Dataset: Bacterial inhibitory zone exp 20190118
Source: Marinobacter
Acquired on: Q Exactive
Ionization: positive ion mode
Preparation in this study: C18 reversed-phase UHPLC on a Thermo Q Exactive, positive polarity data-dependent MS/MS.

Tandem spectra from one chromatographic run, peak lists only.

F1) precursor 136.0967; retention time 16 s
78.9973[40],88.0758[928],91.0539[39],97.0077[41],99.0033[82],113.0189[203]
122.0192[588],136.0968[999]

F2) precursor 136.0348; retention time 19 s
88.0758[152],97.0077[119],99.0032[123],113.0189[387],122.0192[999],136.0347[278]

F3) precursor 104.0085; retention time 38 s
60.9869[131],78.9972[238],84.9596[53],97.0076[999],99.0031[71]

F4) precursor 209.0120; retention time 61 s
84.9598[999],102.9703[151],169.0242[68],186.9645[51],187.0342[90],203.9382[47]
209.0121[153]

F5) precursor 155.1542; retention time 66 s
72.9374[636],73.0763[268],90.9477[203],113.9637[999],131.9743[330],155.1543[678]

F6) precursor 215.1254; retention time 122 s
65.9028[36],84.9597[246],132.1725[45],157.0262[202],158.9278[173],162.1983[42]
176.9381[198],215.1256[999]

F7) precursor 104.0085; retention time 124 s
60.9869[117],78.9972[205],84.9598[64],97.0076[999],99.0033[82]

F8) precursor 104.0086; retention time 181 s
60.9870[93],78.9972[211],97.0076[999],99.0033[77]

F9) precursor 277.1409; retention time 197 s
84.9597[430],97.9810[61],177.1467[64],253.9797[188],277.1406[999]

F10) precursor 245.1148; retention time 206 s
50.0501[50],58.0588[54],68.0253[62],175.0009[110],212.0726[66],245.1154[999]

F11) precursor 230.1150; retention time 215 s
66.9956[39],84.9595[43],105.0333[48],129.0477[39],230.1150[999]

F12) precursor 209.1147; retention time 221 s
53.0539[172],84.9601[203],112.9298[186],127.1227[506],149.0598[333],167.9730[368]
209.1150[999]

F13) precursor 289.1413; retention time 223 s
81.9735[55],90.9767[999],91.8644[73],133.0380[64],201.0361[66],220.9352[195]
280.8771[65],289.1400[675]

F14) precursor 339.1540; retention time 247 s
107.0490[671],151.0322[248],233.1104[999],234.1144[81],339.1573[109]

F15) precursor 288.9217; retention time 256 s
85.8627[59],90.9766[999],220.9338[214]

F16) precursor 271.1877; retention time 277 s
87.1174[51],89.0200[48],91.0540[82],91.8680[84],105.0332[49],119.0488[141]
120.0525[115],187.0303[45],225.9841[146],271.1880[999]

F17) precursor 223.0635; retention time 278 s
113.9428[332],176.9807[471],181.1014[999],205.1008[372],223.0633[759]

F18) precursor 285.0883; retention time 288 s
100.1117[61],136.9589[77],239.0584[81],285.0883[999]

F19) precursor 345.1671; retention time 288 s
213.0875[16],290.0017[13],327.1985[13],345.1671[999]

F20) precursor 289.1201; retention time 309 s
90.9766[999],91.8671[73],107.9830[55],146.1736[62],220.9345[202],289.1197[162]

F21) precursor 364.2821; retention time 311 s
87.0780[32],117.0695[39],168.0956[38],213.0913[41],275.2390[39],304.9233[33]
309.1737[37],315.8709[38],353.0097[40],364.2820[999]

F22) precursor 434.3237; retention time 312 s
51.0652[48],93.8693[75],136.9674[63],179.0851[74],264.0459[102],328.0082[121]
381.7839[72],434.3230[999]

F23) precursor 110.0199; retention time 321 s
67.0546[53],77.9989[135],87.0041[999],88.0039[48],96.0093[99]

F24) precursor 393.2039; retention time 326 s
90.9771[79],117.0694[90],133.0632[79],150.0262[71],189.2303[62],376.2590[578]
393.2039[999]

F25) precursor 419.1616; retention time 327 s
61.8937[52],104.9074[65],108.9432[58],132.9581[69],156.9251[71],344.8499[73]
346.9875[87],376.2594[167],401.1557[147],419.1616[999]

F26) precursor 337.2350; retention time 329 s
64.9777[64],67.0543[39],91.0541[43],120.0987[45],337.2351[999]

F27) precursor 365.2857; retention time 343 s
91.8683[66],100.1122[102],105.0699[110],117.0696[98],266.7075[72],330.9434[70]
365.2857[999]

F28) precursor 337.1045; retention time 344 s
64.9777[35],91.0541[40],168.0384[39],337.1044[999]

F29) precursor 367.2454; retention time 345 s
91.0537[70],91.8658[55],100.1118[74],105.0701[66],297.8122[69],321.3188[60]
367.2454[999]

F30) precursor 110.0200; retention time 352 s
67.0545[40],72.9373[40],77.9989[148],87.0041[999],88.0041[62],96.0093[94]

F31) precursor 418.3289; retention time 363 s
200.0321[29],401.1506[59],418.3289[999]

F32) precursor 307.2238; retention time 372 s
80.9421[42],81.0699[85],95.0855[51],104.8645[49],105.0695[55],122.0599[142]
143.0849[62],185.1329[92],307.2248[999]

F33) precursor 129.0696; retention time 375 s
59.9305[98],85.0067[91],86.0063[89],88.9525[222],106.9627[68],118.9677[50]
122.0191[97],129.0698[999]

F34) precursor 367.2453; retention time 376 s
67.0545[67],91.8669[120],100.1124[103],105.0697[77],112.9063[62],117.0697[102]
176.9716[71],202.8738[78],364.2023[74],367.2474[999]

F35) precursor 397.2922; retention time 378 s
51.0684[58],66.0558[72],109.9547[74],199.9052[79],397.2919[999]

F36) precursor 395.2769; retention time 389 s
84.0641[48],91.8955[51],100.1120[185],113.1224[65],117.0697[132],131.0484[57]
168.9656[55],273.9745[54],297.7249[56],340.2894[58],395.2764[999]

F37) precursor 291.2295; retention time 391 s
52.9203[59],126.0597[59],148.8195[64],277.9101[66],291.2292[999]

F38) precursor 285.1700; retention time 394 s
153.0033[205],155.0188[172],171.0138[999],172.0141[61],219.0867[56],221.1023[72]
237.0972[255]

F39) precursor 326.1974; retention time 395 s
153.0034[221],155.0189[166],171.0139[999],172.0135[53],219.0868[90],221.1022[105]
237.0973[489],285.1696[41],303.1805[400],304.1833[56]

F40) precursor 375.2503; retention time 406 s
57.0702[44],100.1127[117],117.0696[55],375.2515[999]

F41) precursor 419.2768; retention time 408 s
69.0282[19],77.9578[24],165.9659[19],186.1240[22],419.2765[999]

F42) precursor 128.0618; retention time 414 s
57.0341[73],59.9307[120],67.0326[52],83.0856[61],86.9556[131],128.0620[999]

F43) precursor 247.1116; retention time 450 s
79.0201[65],117.0698[114],124.0869[999],229.1023[93],247.1120[124]

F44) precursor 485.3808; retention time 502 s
81.9009[52],133.1007[278],233.8042[59],485.3810[999]

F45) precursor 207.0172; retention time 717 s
115.9640[999],116.9724[42],133.9745[270],165.9909[72],184.0014[107]
